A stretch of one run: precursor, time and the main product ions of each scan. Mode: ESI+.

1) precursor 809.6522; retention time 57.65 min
mz = { 791.741, 751.746, 750.606, 749.607, 668.651, 626.698, 625.608, 185.051, 184.083 };
intensity = { 146, 26, 318, 201, 39, 55, 35, 34, 999 };

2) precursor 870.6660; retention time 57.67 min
mz = { 853.544, 852.681, 813.299, 812.643, 811.609, 729.621, 685.662, 684.805, 683.767, 584.536, 311.341, 309.362, 184.042 };
intensity = { 37, 80, 21, 508, 87, 999, 966, 58, 20, 34, 91, 60, 313 };

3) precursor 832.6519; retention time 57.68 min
mz = { 649.591, 649.504, 369.205, 309.278, 269.246, 184.073, 146.981, 124.999 };
intensity = { 21, 35, 23, 135, 127, 999, 71, 77 };

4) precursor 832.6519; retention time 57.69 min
mz = { 815.860, 814.781, 789.666, 774.678, 773.620, 772.878, 747.716, 734.672, 691.650, 649.714, 647.651, 309.253, 269.257, 184.063 };
intensity = { 41, 82, 156, 240, 999, 66, 35, 46, 349, 143, 149, 141, 116, 205 };

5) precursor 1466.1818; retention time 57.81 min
mz = { 1407.070, 929.626, 903.703, 760.677, 747.578, 746.584, 734.629, 722.622, 721.619, 720.595 };
intensity = { 57, 94, 70, 131, 28, 999, 145, 24, 56, 925 };

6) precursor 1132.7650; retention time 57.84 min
mz = { 1115.621, 1114.842, 970.678, 952.875, 808.883, 790.808, 721.640, 720.591, 646.671, 628.645, 610.776, 309.151 };
intensity = { 33, 999, 247, 133, 27, 96, 135, 95, 93, 656, 21, 30 };

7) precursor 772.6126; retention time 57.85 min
mz = { 772.612, 729.640, 631.604, 630.712, 186.072, 185.050, 184.089 };
intensity = { 28, 49, 160, 23, 79, 223, 999 };

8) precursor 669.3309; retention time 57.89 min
mz = { 652.266, 650.812, 613.458, 340.087, 295.280, 277.267 };
intensity = { 999, 85, 22, 223, 584, 114 };

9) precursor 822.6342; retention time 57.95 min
mz = { 763.617, 681.649, 680.664, 639.606, 185.052, 184.078 };
intensity = { 353, 204, 25, 65, 49, 999 };

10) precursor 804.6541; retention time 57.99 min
mz = { 663.525, 619.566, 415.312, 187.081, 186.077, 185.076, 184.073, 124.999, 97.101, 95.085 };
intensity = { 25, 100, 22, 47, 322, 338, 999, 34, 32, 30 };

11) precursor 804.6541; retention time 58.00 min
mz = { 787.783, 786.669, 761.632, 746.665, 745.652, 663.617, 635.642, 619.603, 605.547, 444.458, 391.409, 390.398, 186.045, 184.011 };
intensity = { 66, 116, 39, 509, 78, 637, 81, 999, 93, 89, 65, 46, 55, 119 };

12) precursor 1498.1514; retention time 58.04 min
mz = { 1138.555, 1126.111, 795.671, 776.782, 775.895, 770.608, 750.807, 749.834, 748.738, 747.923, 723.764, 722.729, 721.766, 630.736 };
intensity = { 416, 485, 288, 458, 552, 353, 460, 999, 835, 464, 369, 906, 424, 332 };

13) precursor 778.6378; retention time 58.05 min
mz = { 637.556, 393.295, 392.290, 390.275, 389.304, 388.291, 387.280, 386.276, 385.273, 292.299, 184.073, 121.101, 95.085, 93.069 };
intensity = { 43, 47, 33, 185, 999, 38, 161, 223, 127, 38, 79, 31, 29, 27 };

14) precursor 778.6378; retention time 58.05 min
mz = { 760.606, 637.569, 394.311, 393.316, 392.303, 391.263, 390.288, 389.397, 388.378, 387.317, 386.290, 385.284, 292.295 };
intensity = { 264, 344, 142, 275, 220, 54, 999, 375, 27, 72, 86, 50, 22 };

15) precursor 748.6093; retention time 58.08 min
mz = { 705.638, 186.075, 185.076, 184.085 };
intensity = { 37, 104, 251, 999 };

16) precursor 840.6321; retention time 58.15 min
mz = { 742.753, 655.636, 186.045, 185.043, 184.039 };
intensity = { 27, 999, 74, 191, 874 };

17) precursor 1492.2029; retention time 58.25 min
mz = { 1435.290, 931.838, 930.841, 929.823, 774.744, 762.757, 761.771, 760.749, 748.710, 747.746, 746.768, 720.679 };
intensity = { 62, 69, 89, 46, 34, 92, 155, 97, 532, 999, 613, 45 };

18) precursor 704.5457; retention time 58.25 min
mz = { 592.362, 365.265, 341.294, 340.291, 339.288, 315.279, 314.276, 313.272, 311.293, 283.262, 255.231, 227.200, 185.076, 184.073 };
intensity = { 48, 52, 223, 341, 199, 119, 244, 159, 999, 719, 660, 921, 45, 719 };

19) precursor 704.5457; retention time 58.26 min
mz = { 686.653, 563.587, 392.319, 391.326, 390.329, 366.302, 365.333, 364.337, 341.336, 340.362, 339.332, 314.325, 311.341, 227.238 };
intensity = { 578, 802, 515, 788, 475, 547, 999, 719, 165, 245, 157, 128, 215, 146 };

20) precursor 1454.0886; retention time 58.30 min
mz = { 390.280, 389.304, 364.260, 363.282, 339.288, 313.273, 279.266, 266.282, 185.077, 184.073, 135.117, 124.999, 121.101, 95.085 };
intensity = { 35, 555, 158, 32, 250, 207, 67, 60, 41, 999, 46, 65, 48, 45 };

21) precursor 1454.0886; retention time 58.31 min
mz = { 1000.852, 974.903, 924.875, 778.681, 752.617, 734.725, 702.605, 611.586, 561.572, 390.287, 389.343, 364.240 };
intensity = { 59, 89, 116, 35, 999, 41, 301, 78, 57, 68, 130, 236 };

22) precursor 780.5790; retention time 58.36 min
mz = { 762.609, 761.728, 737.564, 639.546, 611.534, 395.340, 394.279, 393.287, 392.249, 391.289, 390.350, 389.467 };
intensity = { 267, 64, 27, 522, 22, 26, 45, 43, 421, 999, 852, 210 };

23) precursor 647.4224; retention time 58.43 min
mz = { 647.420, 592.360, 591.423, 591.352, 536.352, 536.287, 535.339, 535.272, 479.277, 479.228, 423.171, 385.228 };
intensity = { 285, 68, 72, 541, 26, 44, 999, 307, 125, 146, 27, 22 };

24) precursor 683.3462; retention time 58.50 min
mz = { 666.218, 664.595, 627.515, 559.719, 552.675, 537.595, 340.044, 309.325, 291.301 };
intensity = { 999, 66, 105, 34, 20, 37, 293, 869, 142 };

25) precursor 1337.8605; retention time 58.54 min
mz = { 1320.056, 1198.310, 1175.894, 1134.899, 1134.049, 1116.905, 1014.007, 972.923, 954.855, 800.831, 796.533, 772.783, 770.785, 630.653 };
intensity = { 975, 150, 226, 319, 98, 644, 84, 180, 180, 126, 82, 999, 333, 317 };

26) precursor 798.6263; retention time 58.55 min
mz = { 755.580, 675.564, 657.603, 186.031, 185.064, 184.041 };
intensity = { 268, 23, 75, 40, 187, 999 };

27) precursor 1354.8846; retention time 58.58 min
mz = { 789.821, 788.731, 787.659, 786.769, 786.101, 773.842, 772.855, 771.750, 770.726, 747.690, 746.788, 608.920, 567.703, 566.682 };
intensity = { 728, 999, 120, 156, 83, 35, 53, 112, 135, 87, 153, 23, 105, 166 };

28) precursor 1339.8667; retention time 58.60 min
mz = { 1331.073, 1323.451, 1321.958, 1177.920, 1136.825, 973.697, 801.812, 788.687, 774.760, 773.763, 772.703, 771.673, 762.628, 747.796 };
intensity = { 33, 43, 88, 47, 44, 45, 43, 317, 68, 248, 999, 46, 39, 37 };

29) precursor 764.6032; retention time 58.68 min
mz = { 378.271, 186.096, 185.065, 184.085 };
intensity = { 35, 120, 290, 999 };

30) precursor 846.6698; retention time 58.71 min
mz = { 828.711, 788.659, 787.476, 705.631, 661.670, 660.623, 659.592, 184.067 };
intensity = { 22, 451, 119, 999, 644, 51, 32, 303 };

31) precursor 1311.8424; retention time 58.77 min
mz = { 1294.288, 1108.955, 1090.960, 928.917, 788.763, 774.642, 773.838, 772.886, 762.901, 760.805, 746.759, 604.794, 566.766, 524.801 };
intensity = { 128, 69, 126, 44, 924, 31, 55, 242, 48, 29, 999, 83, 126, 36 };

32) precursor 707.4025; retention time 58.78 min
mz = { 690.389, 689.237, 688.069, 566.618, 565.585, 564.679, 351.961, 351.335, 333.324, 322.012, 184.068 };
intensity = { 685, 76, 22, 91, 29, 33, 25, 999, 255, 332, 62 };

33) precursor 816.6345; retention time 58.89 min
mz = { 773.487, 757.524, 675.608, 631.627, 186.092, 185.047, 184.057 };
intensity = { 57, 28, 29, 25, 114, 293, 999 };

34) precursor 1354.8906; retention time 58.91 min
mz = { 791.809, 790.835, 789.761, 788.726, 773.804, 772.845, 569.843, 568.762, 567.794, 566.762 };
intensity = { 59, 209, 993, 999, 21, 27, 32, 95, 54, 29 };

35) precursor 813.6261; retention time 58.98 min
mz = { 795.896, 794.806, 754.665, 753.702, 186.118, 185.107, 184.086 };
intensity = { 126, 35, 29, 59, 32, 181, 999 };

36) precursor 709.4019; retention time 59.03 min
mz = { 692.427, 691.610, 690.779, 653.619, 563.720, 353.409, 352.271, 351.338, 350.716, 333.391, 324.029, 323.097, 322.026, 292.360 };
intensity = { 999, 198, 46, 131, 53, 419, 391, 583, 67, 132, 229, 116, 132, 69 };

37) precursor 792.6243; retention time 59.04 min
mz = { 264.268, 187.081, 186.077, 185.076, 184.073, 127.004, 124.999 };
intensity = { 84, 80, 372, 384, 999, 22, 76 };

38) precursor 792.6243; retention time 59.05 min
mz = { 774.721, 749.649, 733.613, 651.565, 637.604, 630.663, 614.627, 612.603, 600.652, 264.324, 187.113, 186.016, 185.013, 184.046 };
intensity = { 37, 370, 27, 413, 31, 135, 35, 374, 25, 158, 76, 401, 414, 999 };

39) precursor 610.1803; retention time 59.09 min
mz = { 418.994, 415.035, 400.983, 355.069, 344.975, 326.965, 299.061, 285.009, 281.050, 266.998, 239.094, 221.084, 149.044, 147.065 };
intensity = { 42, 102, 148, 999, 36, 30, 124, 203, 193, 110, 92, 299, 134, 46 };

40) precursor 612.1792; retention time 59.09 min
mz = { 402.980, 357.066, 356.070, 355.069, 287.006, 286.009, 285.008, 283.047, 281.050, 268.995, 266.998, 223.080, 221.084, 149.044 };
intensity = { 631, 999, 350, 595, 721, 366, 940, 403, 484, 401, 436, 350, 886, 772 };

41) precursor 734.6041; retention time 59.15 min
mz = { 294.316, 184.047 };
intensity = { 199, 999 };

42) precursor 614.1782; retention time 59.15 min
mz = { 404.979, 359.064, 358.066, 357.066, 356.069, 355.069, 301.058, 287.006, 283.048, 268.995, 223.080, 222.084, 221.084, 149.044 };
intensity = { 164, 623, 418, 999, 255, 214, 131, 201, 212, 125, 288, 133, 222, 182 };

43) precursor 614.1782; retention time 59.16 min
mz = { 597.064, 581.117, 375.262, 374.144, 373.162, 359.105, 358.111, 357.122, 356.166, 355.116, 283.149, 269.234, 264.280, 223.084 };
intensity = { 115, 125, 31, 25, 57, 639, 467, 999, 282, 180, 52, 28, 32, 39 };

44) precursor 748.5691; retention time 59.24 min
mz = { 608.344, 607.618, 606.658, 605.643, 185.053, 184.053 };
intensity = { 23, 999, 140, 85, 53, 285 };

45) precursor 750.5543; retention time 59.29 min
mz = { 732.850, 707.524, 663.591, 617.658, 609.704, 609.018, 607.818, 606.908, 565.622, 390.383, 387.455, 364.379, 361.426, 184.157 };
intensity = { 123, 118, 386, 85, 999, 498, 582, 145, 107, 475, 226, 654, 96, 120 };

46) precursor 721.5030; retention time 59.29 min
mz = { 705.101, 663.569, 581.620, 580.641, 579.694, 185.071, 184.100 };
intensity = { 26, 414, 999, 223, 74, 75, 521 };

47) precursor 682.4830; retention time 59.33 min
mz = { 665.476, 626.666, 616.664, 573.460, 549.586, 425.421, 400.425, 393.446, 370.277, 328.261, 325.286, 283.269, 215.167, 169.150 };
intensity = { 999, 53, 24, 25, 80, 31, 53, 42, 27, 25, 60, 24, 30, 26 };

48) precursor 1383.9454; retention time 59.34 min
mz = { 1180.961, 1081.758, 818.651, 816.856, 815.945, 814.926, 788.268, 637.962, 568.592, 343.122 };
intensity = { 95, 77, 150, 593, 999, 156, 163, 39, 108, 110 };

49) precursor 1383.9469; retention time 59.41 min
mz = { 1330.104, 1184.007, 1182.892, 1022.020, 1020.822, 1011.886, 815.723, 809.312, 801.074, 789.830, 713.703, 596.746, 347.125, 336.358 };
intensity = { 60, 333, 636, 495, 999, 94, 128, 63, 103, 117, 88, 165, 203, 100 };

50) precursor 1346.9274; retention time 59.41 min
mz = { 1185.159, 1143.810, 981.877, 860.988, 819.061, 657.830, 657.053, 640.946, 638.765 };
intensity = { 141, 999, 329, 27, 294, 380, 81, 101, 137 };

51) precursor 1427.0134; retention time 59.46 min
mz = { 1395.304, 1368.638, 1367.563, 1366.202, 1223.860, 969.617, 943.800, 855.876, 814.759, 789.832, 788.778, 764.882, 763.535, 745.968 };
intensity = { 230, 241, 178, 405, 399, 191, 240, 163, 156, 203, 999, 249, 213, 152 };

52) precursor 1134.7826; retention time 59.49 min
mz = { 1116.959, 1116.338, 972.940, 972.187, 954.853, 810.869, 792.847, 648.635, 630.740, 612.730 };
intensity = { 999, 65, 100, 69, 164, 43, 62, 115, 551, 31 };

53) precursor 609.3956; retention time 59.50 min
mz = { 593.143, 591.621, 577.209, 553.377, 552.454, 497.333, 496.319, 371.076, 355.074, 281.073, 221.090 };
intensity = { 24, 50, 29, 999, 265, 71, 37, 49, 771, 35, 28 };

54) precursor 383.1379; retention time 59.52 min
mz = { 383.140, 328.081, 327.077 };
intensity = { 216, 103, 999 };

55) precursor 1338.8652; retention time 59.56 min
mz = { 1320.694, 1176.997, 1175.767, 1135.426, 1118.074, 969.785, 956.628, 955.910, 847.733, 815.963, 772.629, 677.652, 672.645, 649.703 };
intensity = { 453, 585, 361, 483, 733, 999, 459, 568, 395, 347, 656, 517, 290, 697 };

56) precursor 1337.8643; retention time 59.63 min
mz = { 1320.016, 1134.881, 1116.986, 1098.161, 972.778, 971.588, 954.773, 772.816, 690.330, 648.749, 630.965, 606.773, 567.297, 525.312 };
intensity = { 999, 173, 770, 177, 386, 552, 347, 129, 105, 184, 202, 173, 92, 114 };

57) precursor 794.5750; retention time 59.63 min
mz = { 794.581, 751.522, 653.547, 631.561, 390.307, 264.268, 184.073, 164.008, 132.138, 120.965 };
intensity = { 22, 31, 280, 44, 23, 33, 999, 65, 344, 23 };

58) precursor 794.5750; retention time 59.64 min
mz = { 776.758, 751.625, 750.506, 735.695, 734.648, 653.588, 652.701, 639.598, 613.639, 609.736, 406.389, 405.406, 404.251, 184.003 };
intensity = { 33, 182, 31, 78, 50, 999, 47, 70, 78, 49, 29, 73, 36, 222 };

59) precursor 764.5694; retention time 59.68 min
mz = { 746.630, 721.856, 720.516, 663.599, 623.783, 602.763, 584.725, 579.646, 525.496, 404.383, 378.370, 236.266, 185.101, 184.063 };
intensity = { 71, 48, 36, 119, 37, 54, 181, 881, 33, 111, 55, 25, 233, 999 };

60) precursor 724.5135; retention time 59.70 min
mz = { 707.748, 706.621, 705.784, 681.446, 665.624, 664.630, 663.516, 609.602, 583.532, 364.240, 361.376, 311.321, 184.101 };
intensity = { 46, 221, 35, 22, 187, 63, 79, 21, 20, 999, 276, 463, 30 };

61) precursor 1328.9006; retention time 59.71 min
mz = { 666.503, 665.498, 664.502, 663.479, 610.407, 609.503, 608.387, 607.423, 553.362, 552.315, 551.312, 497.294, 496.318, 495.324 };
intensity = { 303, 880, 999, 396, 96, 227, 427, 187, 119, 264, 159, 160, 244, 141 };

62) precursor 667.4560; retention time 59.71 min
mz = { 555.341, 554.331, 499.277, 498.272, 497.272, 496.262, 471.100, 443.212, 442.209, 441.207, 440.204, 386.151, 385.147, 155.068 };
intensity = { 126, 98, 741, 999, 380, 159, 55, 289, 479, 313, 144, 97, 73, 57 };

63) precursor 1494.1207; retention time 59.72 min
mz = { 748.754, 747.652, 746.660, 706.777, 607.728, 606.667, 605.688 };
intensity = { 352, 595, 500, 23, 256, 999, 635 };

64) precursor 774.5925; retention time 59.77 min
mz = { 634.273, 633.633, 632.691, 631.683, 184.087 };
intensity = { 24, 999, 134, 87, 116 };

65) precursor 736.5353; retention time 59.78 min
mz = { 551.324, 495.264, 439.201, 294.314, 292.300, 283.263, 266.283, 228.204, 227.199, 186.077, 185.076, 184.073, 124.999 };
intensity = { 35, 112, 27, 145, 48, 26, 587, 67, 105, 77, 224, 999, 75 };

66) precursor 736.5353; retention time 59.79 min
mz = { 719.541, 718.661, 663.479, 607.536, 595.653, 551.486, 294.320, 284.335, 266.265, 228.219, 227.159, 186.120, 185.114, 184.059 };
intensity = { 75, 65, 998, 65, 147, 236, 176, 67, 477, 167, 287, 79, 284, 999 };

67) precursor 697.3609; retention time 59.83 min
mz = { 680.321, 679.300, 678.307, 340.077, 323.360 };
intensity = { 825, 71, 41, 249, 999 };

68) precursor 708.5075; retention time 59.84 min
mz = { 663.451, 607.389, 551.327, 495.264 };
intensity = { 426, 999, 807, 259 };

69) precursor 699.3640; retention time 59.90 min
mz = { 682.505, 681.769, 680.915, 680.292, 342.056, 341.069, 339.991, 325.385, 324.378, 323.353, 307.344, 306.341, 305.380 };
intensity = { 999, 316, 26, 53, 139, 113, 97, 328, 301, 609, 61, 69, 171 };

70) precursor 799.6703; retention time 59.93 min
mz = { 782.726, 781.724, 757.561, 185.043, 184.036 };
intensity = { 105, 56, 80, 116, 999 };

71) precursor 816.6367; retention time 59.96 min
mz = { 631.696, 432.462, 186.059, 185.040, 184.084 };
intensity = { 184, 72, 99, 252, 999 };

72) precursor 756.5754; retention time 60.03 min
mz = { 615.570, 393.326, 392.323, 391.320, 366.266, 365.268, 364.287, 363.289, 267.287, 266.283, 184.073, 121.101, 109.101, 95.085 };
intensity = { 166, 721, 999, 485, 75, 162, 188, 103, 55, 49, 111, 31, 34, 62 };

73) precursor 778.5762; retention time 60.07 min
mz = { 760.677, 637.646, 392.929, 392.325, 387.360, 294.337 };
intensity = { 146, 41, 33, 999, 324, 21 };

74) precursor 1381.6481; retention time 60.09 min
mz = { 1364.333, 1318.318, 1313.145, 1178.970, 1178.245, 1145.848, 1015.963, 842.772, 821.886, 815.868, 814.797, 813.733, 798.766, 796.827 };
intensity = { 118, 113, 75, 104, 120, 97, 161, 138, 70, 409, 412, 196, 999, 106 };

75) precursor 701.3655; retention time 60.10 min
mz = { 684.173, 682.948, 643.749, 641.737, 344.063, 343.028, 341.956, 327.399, 326.336, 325.318, 324.319, 323.375, 307.371, 306.357 };
intensity = { 999, 87, 34, 43, 38, 67, 106, 39, 54, 430, 282, 173, 47, 53 };

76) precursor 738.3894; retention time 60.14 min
mz = { 720.923, 703.850, 695.731, 695.052, 679.618, 665.630, 664.619, 597.671, 551.644, 533.390, 482.438, 378.287, 361.435, 311.388 };
intensity = { 669, 153, 999, 245, 119, 210, 191, 182, 271, 138, 424, 857, 194, 720 };

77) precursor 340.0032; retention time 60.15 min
mz = { 340.004, 276.042, 263.011, 230.020, 218.984, 216.989, 196.983, 168.988, 130.991, 124.022, 121.019, 105.024, 104.016, 91.008 };
intensity = { 999, 546, 29, 46, 67, 23, 128, 24, 556, 24, 60, 37, 35, 43 };

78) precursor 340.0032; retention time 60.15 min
mz = { 322.387, 284.295, 276.048, 265.278, 263.136, 247.134, 223.216, 219.069, 196.986, 124.134, 120.955, 109.109, 104.102, 95.125 };
intensity = { 83, 40, 999, 128, 301, 37, 37, 105, 40, 55, 37, 58, 143, 62 };

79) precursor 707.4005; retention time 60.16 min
mz = { 690.340, 688.996, 651.494, 351.354, 333.362, 322.021, 237.272, 185.029, 184.063 };
intensity = { 999, 84, 42, 840, 227, 909, 20, 24, 297 };

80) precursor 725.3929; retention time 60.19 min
mz = { 709.609, 708.630, 707.735, 670.588, 669.681, 668.706, 628.658, 627.643, 585.609, 390.417, 366.328, 365.331, 364.332, 363.343 };
intensity = { 184, 398, 158, 220, 276, 71, 65, 135, 132, 65, 60, 152, 999, 377 };

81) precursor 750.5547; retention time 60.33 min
mz = { 696.184, 666.168, 478.538, 387.287, 297.215, 283.798, 247.265, 239.027, 202.216, 186.077, 185.076, 184.073, 150.094, 106.860 };
intensity = { 38, 41, 46, 129, 38, 38, 41, 39, 43, 59, 195, 999, 42, 39 };

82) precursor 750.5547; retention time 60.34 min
mz = { 733.650, 732.764, 731.839, 663.647, 609.687, 607.832, 565.615, 390.281, 387.419, 364.367, 361.340, 186.160, 185.168, 184.083 };
intensity = { 140, 469, 120, 442, 365, 100, 250, 948, 430, 866, 111, 100, 182, 999 };

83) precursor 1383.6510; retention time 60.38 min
mz = { 1366.107, 1180.656, 1019.024, 1017.990, 958.784, 816.897, 815.776, 814.804, 800.846, 799.843, 798.819, 772.562, 746.733, 729.909 };
intensity = { 163, 40, 47, 53, 75, 50, 46, 148, 165, 999, 593, 39, 64, 40 };

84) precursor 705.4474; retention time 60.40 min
mz = { 632.424, 591.718, 486.379, 484.010, 430.345, 316.765, 278.691, 238.899, 186.076, 185.076, 184.073, 181.192, 127.896, 92.951 };
intensity = { 31, 30, 34, 30, 33, 31, 39, 30, 47, 132, 999, 36, 32, 32 };

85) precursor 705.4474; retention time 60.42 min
mz = { 688.457, 687.563, 669.647, 649.466, 647.603, 646.715, 564.538, 393.262, 392.267, 341.334, 314.202, 313.259, 185.128, 184.049 };
intensity = { 122, 999, 128, 118, 91, 53, 438, 457, 226, 46, 70, 83, 123, 573 };

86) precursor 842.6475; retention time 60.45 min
mz = { 824.836, 783.681, 744.853, 657.702, 656.826, 458.439, 186.052, 185.061, 184.068 };
intensity = { 32, 25, 21, 703, 28, 46, 91, 253, 999 };

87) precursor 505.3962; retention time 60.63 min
mz = { 488.398, 487.537, 469.534, 449.260, 435.475, 421.481, 407.451, 379.404, 365.401, 323.391, 309.274, 193.236, 151.155, 123.094 };
intensity = { 93, 999, 88, 97, 68, 106, 67, 85, 61, 68, 71, 75, 75, 70 };

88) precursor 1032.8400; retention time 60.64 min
mz = { 1008.749, 869.997, 627.909, 558.984, 558.206, 475.453, 370.404, 337.309, 319.835, 311.290, 309.277, 281.247, 95.085 };
intensity = { 48, 47, 48, 45, 59, 47, 276, 132, 46, 63, 999, 421, 63 };

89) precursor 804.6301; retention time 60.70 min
mz = { 786.713, 761.705, 760.744, 663.792, 619.673, 446.417, 444.422, 418.325, 413.366, 392.322, 387.282, 186.162, 185.070, 184.084 };
intensity = { 112, 268, 123, 77, 244, 67, 76, 414, 71, 150, 110, 65, 263, 999 };

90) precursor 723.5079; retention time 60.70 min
mz = { 667.480, 611.417, 608.392, 552.340, 373.042, 372.049, 371.046, 349.344, 340.004, 186.077, 185.077, 184.073, 111.116, 97.101 };
intensity = { 69, 34, 32, 36, 332, 228, 333, 68, 354, 196, 291, 999, 28, 27 };

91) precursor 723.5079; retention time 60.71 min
mz = { 706.331, 704.995, 678.397, 667.653, 664.521, 622.478, 599.612, 373.051, 372.056, 371.016, 349.356, 340.019, 185.080, 184.048 };
intensity = { 999, 55, 114, 110, 130, 51, 45, 206, 107, 179, 87, 137, 44, 156 };

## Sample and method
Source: Homo sapiens
Mass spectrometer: LTQ Orbitrap Velos
Sample: extract: MPLEx chloroform phase (lipids); time: 0 h; method: lipidomics, positive mode, HSS T3 column, LTQ Orbitrap Velos; treatment: icMERS-CoV infection; material: primary human microvascular endothelial cells
Study: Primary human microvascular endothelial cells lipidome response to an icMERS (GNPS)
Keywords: omics, lipidomics, MERS-CoV
MassIVE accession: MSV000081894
